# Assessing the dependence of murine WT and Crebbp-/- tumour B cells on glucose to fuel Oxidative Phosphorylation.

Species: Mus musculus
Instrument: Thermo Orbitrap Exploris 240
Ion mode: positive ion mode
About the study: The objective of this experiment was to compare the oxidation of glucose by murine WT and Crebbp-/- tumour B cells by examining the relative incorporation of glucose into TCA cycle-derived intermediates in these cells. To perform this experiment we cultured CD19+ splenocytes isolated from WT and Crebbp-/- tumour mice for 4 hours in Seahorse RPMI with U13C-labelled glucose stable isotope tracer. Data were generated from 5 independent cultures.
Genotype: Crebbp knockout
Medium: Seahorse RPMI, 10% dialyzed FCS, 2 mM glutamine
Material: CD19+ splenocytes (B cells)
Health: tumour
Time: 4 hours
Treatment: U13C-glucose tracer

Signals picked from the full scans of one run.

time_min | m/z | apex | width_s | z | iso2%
15.64 | 316.786 | 8.4e4 | 8 | - | -
15.64 | 646.707 | 7.4e4 | 10 | 1 | -
15.64 | 356.778 | 6.6e4 | 10 | - | -
15.64 | 400.768 | 6.0e4 | 8 | - | -
15.64 | 630.733 | 5.7e4 | 13 | - | -
15.64 | 498.726 | 5.5e4 | 9 | - | -
15.64 | 414.744 | 5.4e4 | 8 | - | -
15.64 | 746.664 | 5.0e4 | 8 | 1 | 55
15.65 | 251.054 | 4.0e5 | 39 | - | -
15.65 | 300.812 | 1.9e5 | 12 | - | -
15.65 | 232.842 | 1.9e5 | 10 | - | -
15.65 | 354.780 | 1.6e5 | 10 | - | -
15.65 | 360.814 | 1.3e5 | 10 | - | -
15.65 | 460.770 | 1.2e5 | 9 | - | -
15.65 | 376.788 | 7.5e4 | 9 | - | -
15.65 | 560.727 | 6.4e4 | 9 | - | -
15.65 | 476.744 | 6.4e4 | 7 | - | -
15.65 | 682.665 | 6.3e4 | 8 | - | -
15.65 | 828.648 | 6.3e4 | 9 | 1 | 50
15.65 | 730.690 | 5.4e4 | 11 | - | -
15.65 | 624.725 | 5.3e4 | 8 | - | -
15.65 | 370.754 | 5.0e4 | 8 | - | -
15.65 | 782.621 | 5.0e4 | 6 | - | -
15.67 | 398.770 | 1.6e5 | 9 | - | -
15.67 | 544.753 | 9.2e4 | 12 | - | -
15.67 | 260.858 | 6.0e4 | 14 | - | -
15.67 | 234.840 | 5.7e4 | 9 | - | -
15.67 | 462.768 | 5.0e4 | 8 | - | -
15.68 | 252.049 | 3.0e5 | 35 | - | -
15.68 | 277.095 | 1.1e5 | 18 | - | -
15.68 | 728.692 | 9.7e4 | 12 | - | -
15.68 | 344.840 | 7.9e4 | 17 | - | -
15.68 | 750.674 | 6.8e4 | 14 | - | -
15.68 | 384.794 | 6.7e4 | 14 | - | -
15.70 | 194.877 | 6.0e4 | 20 | - | -
15.71 | 252.046 | 1.0e5 | 35 | - | -
15.71 | 650.717 | 5.4e4 | 13 | - | -
15.75 | 232.040 | 1.1e5 | 32 | - | -
15.75 | 196.878 | 5.0e4 | 28 | - | -
15.76 | 212.088 | 1.9e5 | 23 | - | -
15.76 | 316.815 | 6.6e4 | 17 | - | -
15.78 | 234.869 | 1.1e5 | 15 | - | -
15.78 | 372.830 | 9.7e4 | 10 | - | -
15.78 | 422.779 | 5.4e4 | 12 | - | -
15.78 | 324.856 | 5.4e4 | 18 | - | -
15.78 | 258.884 | 5.1e4 | 20 | - | -
15.79 | 300.841 | 1.2e5 | 14 | - | -
15.79 | 406.805 | 5.4e4 | 19 | - | -
15.79 | 558.831 | 4.7e4 | 11 | - | -
15.81 | 250.892 | 3.8e5 | 15 | - | -
15.81 | 272.033 | 6.1e4 | 25 | - | -
15.81 | 218.892 | 6.1e4 | 27 | - | -
15.81 | 855.814 | 5.2e4 | 10 | - | -
15.83 | 290.884 | 1.6e5 | 13 | - | -
15.83 | 340.834 | 5.5e4 | 12 | - | -
15.83 | 258.852 | 5.3e4 | 17 | - | -
15.83 | 212.138 | 4.7e4 | 13 | - | -
15.84 | 194.085 | 6.2e5 | 28 | - | -
15.84 | 218.896 | 1.8e5 | 24 | - | -
15.84 | 242.911 | 8.1e4 | 19 | - | -
15.84 | 308.882 | 5.9e4 | 17 | - | -
15.84 | 242.878 | 4.9e4 | 17 | - | -
15.84 | 218.860 | 4.8e4 | 11 | - | -
15.86 | 234.918 | 1.7e5 | 25 | - | -
15.86 | 180.904 | 9.0e4 | 22 | - | -
15.86 | 312.026 | 7.8e4 | 21 | - | -
15.86 | 274.910 | 7.2e4 | 19 | - | -
15.86 | 334.874 | 7.2e4 | 14 | - | -
15.86 | 377.997 | 5.2e4 | 21 | - | -
15.86 | 356.856 | 5.0e4 | 12 | - | -
15.88 | 284.867 | 1.2e5 | 21 | - | -
15.88 | 202.918 | 9.7e4 | 26 | - | -
15.88 | 228.007 | 8.0e4 | 37 | - | -
15.88 | 222.917 | 4.7e4 | 22 | - | -
15.91 | 228.196 | 2.0e5 | 137 | - | -
15.91 | 168.946 | 1.4e5 | 27 | - | -
15.91 | 226.937 | 5.8e4 | 61 | - | -
15.91 | 202.886 | 5.5e4 | 15 | - | -
15.93 | 128.954 | 3.9e5 | 43 | - | -
15.94 | 102.055 | 3.9e5 | 9 | - | -
15.94 | 327.008 | 6.0e4 | 94 | - | -
15.94 | 855.688 | 5.1e4 | 12 | - | -
15.96 | 178.903 | 1.1e5 | 30 | - | -
15.96 | 268.893 | 9.9e4 | 48 | - | -
15.99 | 461.139 | 3.4e5 | 31 | - | -
15.99 | 209.069 | 5.9e4 | 44 | - | -
16.01 | 672.227 | 8.1e4 | 20 | - | -
16.02 | 362.023 | 5.4e4 | 35 | - | -
16.04 | 194.085 | 8.9e5 | 13 | - | -
16.04 | 164.930 | 8.7e4 | 67 | - | -
16.06 | 212.088 | 3.2e5 | 26 | - | -
16.06 | 276.196 | 2.8e5 | 192 | - | -
16.06 | 453.152 | 5.5e4 | 17 | - | -
16.07 | 463.136 | 5.0e4 | 24 | - | -
16.09 | 407.192 | 5.9e4 | 13 | - | -
16.09 | 183.102 | 5.2e4 | 23 | - | -
16.11 | 118.086 | 6.1e5 | 4 | - | -
16.11 | 130.086 | 6.2e4 | 43 | - | -
16.11 | 212.137 | 6.2e4 | 52 | - | -
16.12 | 263.146 | 1.1e5 | 146 | - | -
